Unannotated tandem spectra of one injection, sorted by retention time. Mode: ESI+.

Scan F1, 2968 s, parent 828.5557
184.0369:33.1
342.6674:3.7
476.4816:10.0
498.5993:3.4
547.5967:5.6
559.6424:13.9
562.5908:5.6
564.3979:3.7
570.7820:3.2
573.7696:8.3
574.5918:18.0
588.5873:3.6
598.6924:4.6
643.7767:21.3
658.8563:4.1
668.7783:4.5
669.8269:3.4
687.6150:29.8
689.9003:4.3
715.7988:15.4
716.9828:14.2
743.4442:5.0
748.6429:16.6
768.1233:14.9
768.8883:47.0
769.8820:4.4
770.9395:11.7
772.8583:4.6
783.7720:3.3
786.2260:4.5
792.9419:5.3
794.9014:13.5
796.9587:6.5
806.2996:4.3
810.7937:100.0
811.8361:8.9

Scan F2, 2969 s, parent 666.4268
207.2406:3.2
310.3559:2.3
523.6829:5.2
524.7337:2.1
525.7552:9.0
551.7630:2.5
554.5344:3.8
565.6668:3.0
566.6156:2.1
589.8264:2.2
591.6208:3.4
592.5802:8.5
603.5395:4.7
605.8771:2.9
606.6301:2.1
607.9368:4.9
608.7137:8.7
609.6009:18.2
610.5605:46.5
620.5914:5.8
621.7395:6.0
624.6059:2.8
630.6610:2.9
631.8069:2.1
632.9008:2.4
647.8276:9.4
648.6829:100.0
649.7202:27.1

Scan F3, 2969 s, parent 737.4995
184.1750:48.2
207.2430:5.2
339.3250:6.4
364.3798:17.7
375.3719:16.5
475.5600:8.7
535.6743:5.2
557.8333:10.3
580.9729:6.7
581.6194:9.2
597.7103:26.5
605.8308:7.3
606.5791:5.6
615.7322:5.4
620.9509:5.0
636.7977:8.7
637.7250:7.2
640.8296:5.3
653.7141:28.2
661.6409:48.1
662.6661:100.0
663.4753:8.3
665.8177:5.0
675.7073:12.7
677.8560:9.8
678.8340:13.6
679.7004:62.1
680.7169:41.1
681.8983:21.0
682.8108:8.7
693.0403:11.7
693.7017:23.9
719.8540:31.1
720.8826:77.1
721.8977:5.0
729.1593:5.4

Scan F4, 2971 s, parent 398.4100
352.3966:2.1
354.3720:7.4
368.3870:3.5
370.4034:100.0
380.3875:39.0

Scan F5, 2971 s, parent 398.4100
95.0498:16.2
112.1104:23.3
158.1157:16.3
271.1686:46.0
282.8216:27.9
310.7359:49.4
353.7140:32.9
355.4326:39.0
365.7527:44.9
366.7402:43.5
372.3024:100.0
382.3495:60.0

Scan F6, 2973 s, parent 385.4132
151.1870:6.8
171.1074:7.4
193.1742:12.0
203.2539:19.2
256.9737:13.4
273.2105:15.9
281.2473:20.3
287.2701:8.0
293.3296:16.2
324.6573:18.3
325.7123:7.1
337.7389:8.2
341.2878:100.0
343.2521:17.2
357.6643:13.9
369.4545:12.8

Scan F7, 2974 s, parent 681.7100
184.0978:9.3
185.1724:5.6
186.1455:4.1
197.2091:4.2
343.2885:33.4
344.2515:4.8
368.6950:9.9
475.5227:6.3
478.7263:6.4
509.7201:7.0
519.7603:4.1
551.6622:4.9
555.7391:4.4
569.7531:24.6
579.8862:7.3
584.1299:4.2
593.9904:7.1
595.6534:3.8
597.7696:7.6
600.7590:4.9
607.7561:10.9
618.7819:8.0
621.6452:19.3
622.9855:4.2
623.8296:11.8
624.6585:11.0
625.5805:100.0
636.8599:11.3
639.6272:7.6
645.8685:6.4
646.6786:5.2
647.7287:4.6
649.8092:41.7
663.0205:13.3
663.7169:98.9
664.7475:12.8

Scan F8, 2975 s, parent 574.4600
308.3291:100.0
308.9968:14.6
555.8235:2.1
556.7142:35.1

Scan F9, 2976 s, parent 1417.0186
342.1767:17.8
535.5411:13.2
549.9191:33.9
576.2388:17.6
596.7341:14.5
613.5611:27.2
629.1082:14.2
631.1877:20.5
682.4449:13.5
730.9216:61.2
755.6965:25.7
779.1288:46.9
800.8899:14.3
802.6549:14.9
832.5880:44.2
837.9568:36.9
911.8562:74.7
920.7819:28.4
929.0138:38.7
946.1307:29.5
964.3589:24.0
977.1233:22.8
1091.2366:14.6
1157.3409:15.4
1192.5332:13.1
1203.8649:16.0
1214.1211:16.1
1263.3335:34.0
1276.6224:48.1
1305.3862:53.0
1341.2941:41.4
1342.9017:93.6
1359.6371:27.5
1382.2689:23.5
1383.4130:28.4
1385.4148:100.0

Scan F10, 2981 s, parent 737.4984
109.9776:4.7
155.0104:6.8
171.1373:39.8
184.0724:100.0
185.0762:18.0
252.9241:5.2
311.2938:28.0
312.2958:20.1
335.8524:5.4
385.1715:6.2
462.7946:4.9
579.0396:4.9
633.0426:5.8
718.8642:6.8
720.6525:5.3

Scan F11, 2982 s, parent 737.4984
184.1412:33.3
185.1989:8.6
255.3174:19.2
281.3459:6.5
351.3675:7.9
410.4935:6.6
477.5069:6.6
481.4912:8.6
483.5106:10.5
498.5213:7.6
535.1494:8.4
538.6066:8.0
550.6884:12.5
551.7150:11.3
552.6736:11.8
554.6968:10.9
556.8613:14.4
596.8329:20.9
601.8518:7.7
619.7648:9.8
624.5917:6.5
625.7649:16.0
629.9454:7.4
646.7594:7.0
661.7363:35.4
673.8770:5.8
677.8373:17.8
678.7781:14.3
679.8242:16.3
681.7246:16.9
691.8629:7.5
692.6913:7.0
703.8158:9.4
709.7643:9.2
718.9141:25.5
719.7839:100.0

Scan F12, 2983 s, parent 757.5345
124.9996:2.3
138.1275:3.2
155.0098:4.6
184.0728:100.0
185.0764:19.8
186.0770:9.4
339.2879:7.6
461.4175:2.6

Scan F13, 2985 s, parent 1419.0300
277.1941:3.7
322.8210:3.6
417.2628:2.9
542.5354:4.3
558.2816:4.1
648.3613:4.5
689.0708:26.8
689.8339:26.3
723.2280:2.9
730.8760:100.0
731.7875:11.7
745.0917:14.1
752.1434:3.2
814.7092:5.1
815.4595:3.3
821.7137:5.2
897.9285:2.8
904.3053:3.4
910.6602:3.3
913.9250:30.9
1004.5640:2.8
1047.0763:3.0
1161.8284:3.5
1166.1456:5.3
1230.3270:4.5
1250.3513:6.0
1252.9974:10.9
1254.7421:3.1
1302.0538:25.8
1307.4620:7.8
1316.1575:4.1
1323.9143:3.1
1346.3091:2.8
1369.8373:5.3
1401.6808:36.6
1415.3375:7.4

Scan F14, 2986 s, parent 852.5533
184.1170:41.4
306.1686:13.4
476.5837:13.6
496.4655:7.3
568.6107:7.8
577.6036:6.3
583.7653:12.8
590.6829:6.3
598.5549:10.1
601.6809:5.6
615.9188:7.5
624.5319:6.7
625.8318:11.8
662.8264:6.7
667.7201:5.7
669.8680:5.5
714.0601:12.3
721.8009:6.5
737.8303:13.1
738.8141:5.5
740.0138:17.3
740.9303:16.2
750.8124:9.7
759.0656:6.6
761.8041:7.4
777.5829:6.7
781.9824:8.0
792.8987:15.0
793.8169:12.6
794.7849:12.9
808.4817:7.8
817.9219:12.4
821.0000:13.9
834.1750:7.3
834.8866:100.0
835.9137:14.8

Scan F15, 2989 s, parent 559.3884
503.4582:100.0
504.4893:2.9
540.7433:4.7
541.7337:10.6

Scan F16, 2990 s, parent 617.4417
394.7645:4.2
416.5101:3.6
454.7049:7.8
468.6574:8.4
473.6972:4.1
482.7285:3.9
486.7759:7.3
487.8588:3.3
496.7116:5.9
500.7011:6.1
501.6008:3.5
503.5211:55.9
504.5214:11.3
514.6988:4.7
515.7302:3.2
524.6610:4.3
527.6573:3.5
528.8192:3.2
543.7724:4.4
557.8027:7.1
559.4933:84.0
560.6773:11.0
561.5863:10.3
564.9056:5.3
565.8586:3.7
570.8589:3.9
571.7717:6.5
575.6269:3.5
580.8550:4.6
581.7594:8.5
582.8094:10.4
583.8099:5.7
585.7375:6.3
598.7565:33.1
599.7119:100.0
600.7392:8.9

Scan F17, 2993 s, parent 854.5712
460.7749:5.3
464.5252:3.3
528.5152:4.2
546.7278:3.3
549.7954:8.7
561.8928:4.8
588.6584:18.3
598.9496:3.8
600.4324:6.4
665.9369:3.8
669.8995:22.7
695.6688:4.6
699.9420:5.9
701.9053:4.7
715.1754:6.8
721.8192:4.6
727.9423:3.1
737.7999:4.8
741.9166:11.2
742.8969:20.1
743.8085:7.7
749.6025:6.2
752.8170:4.1
756.9238:3.8
778.8018:7.3
781.0151:5.0
794.9038:4.1
796.9479:13.9
817.2524:3.5
818.9723:3.3
820.8573:14.8
822.8463:12.0
836.2032:8.0
836.9529:100.0
837.9432:28.1
852.6714:3.7

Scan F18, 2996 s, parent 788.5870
184.1710:8.4
184.9030:3.5
601.8176:13.1
602.7992:15.9
603.7651:100.0
604.5691:7.9
676.1056:2.1
730.8113:61.3
731.6876:2.3
770.8822:5.5
771.9387:2.6

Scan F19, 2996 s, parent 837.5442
263.1175:17.0
519.5237:19.8
555.4969:30.7
577.6453:100.0
581.5286:25.7
599.6572:28.4
604.8374:19.7
617.8207:19.5
624.8716:20.8
628.7157:29.4
631.9423:16.2
648.8022:11.8
649.8654:22.9
652.8356:41.8
655.1804:13.7
666.5186:12.7
677.7976:13.2
678.7401:24.3
696.0233:48.2
696.7623:26.1
704.2179:14.5
705.7609:21.1
707.1219:23.2
714.8160:17.2
726.0149:22.1
752.9674:25.3
762.0531:28.5
764.2167:19.6
778.0205:27.0
779.9171:14.3
781.8616:12.2
802.2736:29.2
819.0667:15.4
819.9497:61.9
820.6713:31.2
823.1667:11.7

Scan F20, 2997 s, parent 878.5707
384.6765:7.1
469.7112:5.9
475.6797:7.2
577.8989:7.2
591.1561:7.8
608.7692:5.8
609.8691:30.3
610.7252:6.8
612.6842:16.9
618.7062:6.8
620.8792:6.4
622.6179:6.7
627.0569:5.9
628.8046:7.9
649.8242:6.8
650.7880:6.0
672.6239:6.8
703.0005:11.7
707.4917:6.3
727.8682:6.0
739.9264:7.7
743.8438:7.1
765.8992:14.2
766.9028:42.0
779.0018:15.0
781.0024:11.4
802.9386:12.3
815.9672:7.1
819.0319:20.2
820.6473:6.3
834.9192:8.0
843.9258:6.5
845.0513:7.0
860.9935:100.0
862.0593:26.9
862.9207:6.7

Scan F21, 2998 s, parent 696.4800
119.0853:2.0
184.0736:4.8
281.2431:2.5
418.2243:3.9
419.2285:2.1
454.1837:2.6
459.2645:2.5
460.2689:4.9
475.2931:4.1
480.2366:3.4
481.2482:2.5
496.2671:5.6
509.2438:2.0
510.2465:5.5
527.2540:19.8
528.2570:57.6
535.2966:2.9
536.2993:10.5
537.3052:5.9
552.3254:3.0
583.3156:22.7
584.3196:100.0
592.3614:16.4
593.3683:5.1
639.3744:5.0
640.3811:52.6
648.4248:16.7

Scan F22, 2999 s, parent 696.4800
583.5549:5.3
584.5813:12.5
639.6360:37.2
640.6065:83.9
641.3744:5.2
648.6892:6.5
679.6516:100.0
680.3985:5.0

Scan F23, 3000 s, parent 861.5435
95.0851:3.5
106.9144:3.3
116.1481:2.5
130.9420:2.6
182.1635:3.0
184.0726:63.4
185.9522:2.6
187.8127:2.8
218.2331:2.3
269.9351:2.6
273.0295:2.6
283.0179:100.0
284.0219:28.9
285.0233:19.4
299.0213:2.6
315.8195:2.8
492.5246:2.7
549.3097:5.3
573.2112:3.2
577.5018:3.4
578.5091:6.4
579.5234:18.6
601.5050:5.1
605.3690:8.6
654.3453:3.7
661.4311:6.5
730.1337:3.0

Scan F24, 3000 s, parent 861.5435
283.1536:11.9
284.2021:5.0
285.1965:2.5
537.6486:2.4
555.5646:2.1
578.7838:2.3
579.7786:5.9
600.7763:3.0
601.7380:29.3
605.5718:3.8
661.7334:2.7
730.7777:100.0
731.7969:4.6
748.6781:2.2
749.7780:2.1
805.7728:4.5
829.8673:2.6
843.7534:8.3
844.9030:4.3

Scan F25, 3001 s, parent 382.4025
88.0989:4.8
102.1161:3.4
327.1711:100.0
339.3483:4.7
340.4111:9.3
363.7163:5.0
365.4369:6.2

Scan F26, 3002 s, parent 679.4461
552.4938:2.2
567.4960:7.0
568.5153:14.8
607.6261:2.2
608.5923:5.0
623.0228:2.3
623.7153:42.7
624.5629:100.0
625.2777:5.7

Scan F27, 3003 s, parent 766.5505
93.0710:2.1
111.1160:2.6
155.0103:6.1
184.0729:100.0
185.0768:17.2
186.0765:4.5
211.0356:4.6
298.8603:2.4
334.8031:2.2
358.2618:2.7
377.2625:2.8
462.4704:2.3
462.8812:2.2
493.4554:2.1
511.2573:4.4
520.4890:2.2
551.3168:2.8
567.3234:12.5
623.3852:10.0
665.2452:3.1
677.0076:2.0
679.4407:4.4
699.0236:2.3

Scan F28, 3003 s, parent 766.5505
184.1861:47.0
185.1815:6.6
377.4578:15.9
453.5371:2.1
457.5073:3.3
501.7033:5.3
509.5476:2.9
526.6266:2.2
540.6559:2.1
564.7462:3.1
576.7502:2.9
623.6426:12.4
624.9445:3.7
625.7566:34.4
629.8540:3.5
630.8203:2.3
642.8666:2.6
678.9459:11.0
679.6986:100.0
680.7023:3.6
691.8519:2.7
703.8689:3.1
706.7621:3.7
707.7755:7.0
708.7937:7.0
747.8481:6.7
748.8188:32.8
749.7063:62.0

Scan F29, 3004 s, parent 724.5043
281.2469:6.1
383.1385:2.6
384.1464:2.6
439.2020:20.0
440.2060:17.7
455.1949:7.4
456.2005:8.9
493.2500:8.0
494.2520:8.5
495.2644:24.0
496.2678:28.1
511.2599:78.5
512.2628:100.0
549.3123:5.1
550.3161:7.6
551.3267:7.0
552.3310:12.2
567.3222:50.0
568.3254:81.7
605.3744:3.1
606.3774:6.5
623.3846:11.1
624.3880:26.9
662.4368:4.1
680.4492:3.2

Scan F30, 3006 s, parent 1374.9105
286.2662:6.8
318.7780:8.1
380.7445:8.4
494.6762:7.9
524.6072:33.9
544.2627:7.4
548.4874:15.6
658.5986:7.1
689.1163:10.9
730.8240:24.3
731.9788:32.6
732.8229:15.2
834.7396:23.0
878.5743:15.6
884.6128:6.4
966.5317:6.7
991.5416:9.4
1039.4673:6.8
1063.1899:9.4
1096.7102:9.4
1124.5604:18.2
1144.0095:7.2
1182.2494:8.3
1197.8169:8.1
1225.3680:7.3
1264.5813:100.0
1266.7021:12.2
1276.8954:8.6
1293.8553:6.4
1299.4934:9.0
1308.0687:7.6
1311.6853:19.2
1341.2870:16.0
1358.3433:15.1
1367.0277:9.2
1373.2709:6.3

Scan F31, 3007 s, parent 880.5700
255.2402:8.0
283.3540:60.0
397.7891:10.2
453.7039:8.4
475.6710:20.1
504.6703:17.3
520.5798:8.8
527.6464:8.9
549.6331:10.2
575.7947:12.3
601.7993:13.8
603.7732:8.0
678.6964:10.1
679.4932:14.3
680.6809:11.8
694.8059:15.0
695.8369:18.3
699.5494:11.3
705.1473:11.0
726.6394:10.2
742.0801:16.6
759.7788:8.8
768.9897:89.4
769.8154:7.2
799.9447:7.3
820.8756:65.7
822.6635:10.6
835.8809:8.9
844.1597:8.7
846.0178:10.1
847.2651:8.4
848.9646:21.3
849.9003:26.1
862.8807:100.0
863.8129:62.6
871.7109:41.2

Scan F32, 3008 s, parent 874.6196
195.0782:61.7
196.2325:100.0
283.3372:3.9
311.3637:2.1
522.8217:2.1
533.6391:2.6
581.8318:2.0
599.5942:2.2
608.6841:3.2
689.8733:27.0
761.8660:5.3
762.7772:3.8
766.7719:2.4
814.9141:2.2
816.8041:2.2
839.3638:3.6
840.6860:5.3
842.9753:3.7
843.9395:2.0
855.8569:5.8
856.9104:15.4
857.9001:2.3

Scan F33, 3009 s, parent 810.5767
184.0862:13.2
306.3511:5.6
505.6045:13.8
538.6029:4.7
601.6602:6.7
608.6953:2.5
622.6691:3.5
623.6677:6.1
624.7487:3.2
625.8078:100.0
626.7675:2.4
647.7233:5.2
650.6319:13.0
651.6447:23.4
652.6942:23.7
656.6725:3.3
667.7693:3.6
668.6586:4.7
669.8412:25.1
675.7820:2.7
679.6310:2.5
680.7094:2.1
695.6688:4.0
723.7059:3.3
751.8041:6.9
752.7061:3.3
764.8584:5.7
792.7450:13.0
793.8265:6.6

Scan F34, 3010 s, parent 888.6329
195.0182:33.5
210.2260:100.0
211.2421:35.6
309.6647:2.9
365.4431:5.4
519.7273:2.3
577.7278:4.0
579.5317:2.5
629.7612:6.2
631.9673:3.4
643.5140:2.2
675.8251:2.7
679.7195:2.9
680.7494:2.1
695.6611:2.5
704.0942:4.2
704.9338:2.0
733.8160:2.3
776.7910:2.8
777.9163:4.9
786.8068:2.3
791.5231:4.5
799.0671:2.0
809.1646:2.4
813.6141:8.5
817.7968:2.0
831.0334:5.2
832.0380:2.8
855.8860:3.2
857.8647:12.9
871.7009:29.0

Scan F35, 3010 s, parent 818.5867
184.1791:13.4
423.8010:4.8
439.5292:4.7
526.7853:5.4
528.4832:4.9
567.3879:5.4
571.7308:5.9
595.7849:4.9
601.7783:10.8
621.0554:6.2
626.7241:5.6
633.9617:19.0
635.6453:9.8
647.9314:6.1
659.8754:21.7
677.9182:18.1
680.8544:8.0
684.7516:5.0
701.6475:4.6
706.9054:18.2
731.9476:17.8
733.0868:5.9
741.6847:8.9
748.1680:5.3
749.8993:7.7
759.5286:22.4
760.5276:13.0
762.4353:9.3
782.9342:16.2
784.6702:12.7
786.9608:5.2
793.1047:6.5
800.0665:9.6
800.8964:100.0
801.9432:22.0
814.3696:12.3

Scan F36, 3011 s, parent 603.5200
205.2534:2.1
273.3349:3.1
313.3748:69.4
314.3710:100.0
315.3547:53.3
342.4068:16.1
545.6181:2.6
547.5213:6.8
566.9129:2.0
584.6879:3.0
585.7344:17.6
586.6890:26.0

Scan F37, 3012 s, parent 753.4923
102.8538:2.3
128.1330:2.6
146.9813:100.0
177.1496:2.7
184.0723:10.4
298.6800:2.6
304.0955:2.8
348.7913:3.0
424.7861:3.0
511.2311:5.7
541.1802:2.9
547.4719:17.1
548.4722:22.5
569.4507:38.5
570.4565:48.0
693.4410:10.8
694.4459:11.8
740.7529:3.1

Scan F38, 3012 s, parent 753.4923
569.6439:22.2
570.6611:14.9
679.6831:2.8
693.0724:2.3
693.7167:100.0
694.6984:89.4
695.6490:2.6
706.6399:2.0
735.9081:2.7

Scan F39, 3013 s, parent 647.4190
479.2341:6.1
535.2961:50.1
591.3587:100.0
647.4212:95.1

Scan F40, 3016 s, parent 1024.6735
283.3301:3.0
502.7208:4.0
520.6287:37.3
538.7091:8.8
649.6319:2.1
682.7449:6.4
700.7846:2.7
811.9080:2.9
837.7761:3.0
839.0383:2.2
844.8710:11.6
862.7063:18.7
866.9286:2.9
882.9716:3.3
910.9423:5.0
1006.9080:100.0
1007.8989:4.9

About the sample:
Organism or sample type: Homo sapiens
Instrument: LTQ Orbitrap Velos
Treatment: mock infection
Time: 0 h
Material: primary human airway epithelial cells
Method: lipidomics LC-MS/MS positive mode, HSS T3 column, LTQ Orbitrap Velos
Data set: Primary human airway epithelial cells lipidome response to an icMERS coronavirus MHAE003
